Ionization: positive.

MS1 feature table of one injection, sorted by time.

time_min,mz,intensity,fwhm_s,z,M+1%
15.96,542.507,2.1e1,4,-,-
15.96,102.134,1.8e1,6,-,-
15.96,185.113,1.4e1,7,-,-
15.97,556.538,3.5e1,2,-,-
15.97,623.595,3.3e1,9,-,-
15.97,482.447,2.3e1,8,-,-
15.97,568.545,7.7e1,15,-,-
15.97,567.523,4.1e1,4,-,-
15.97,595.561,3.8e1,15,-,-
15.97,659.585,2.6e1,4,-,-
15.97,698.629,2.5e1,4,-,-
15.97,182.189,2.0e1,8,-,-
15.98,586.486,3.2e1,12,-,-
15.98,645.560,2.9e1,6,-,-
15.98,541.522,2.3e1,6,-,-
15.98,619.377,2.1e1,6,-,-
15.98,715.132,1.6e1,5,-,-
15.99,590.521,6.5e1,6,-,-
15.99,618.392,5.2e1,5,-,-
15.99,602.532,4.4e1,4,-,-
15.99,674.610,4.3e1,10,-,-
15.99,549.486,3.3e1,6,-,-
15.99,561.486,3.0e1,6,-,-
16.00,554.531,6.8e1,6,-,-
16.00,666.349,5.9e1,3,-,-
16.00,607.561,4.9e1,7,-,-
16.00,560.475,4.7e1,12,-,-
16.00,633.375,4.5e1,6,-,-
16.00,383.249,3.3e1,3,-,-
16.00,497.448,2.1e1,4,-,-
16.01,562.498,6.2e1,13,1,50
16.01,397.273,5.4e1,11,-,-
16.01,649.373,4.3e1,3,-,-
16.01,688.612,3.8e1,5,-,-
16.01,273.157,3.3e1,7,-,-
16.01,317.201,2.9e1,2,-,-
16.01,556.548,2.4e1,4,-,-
16.01,782.500,2.0e1,6,-,-
16.02,638.600,4.5e1,5,-,-
16.02,228.194,4.5e1,4,-,-
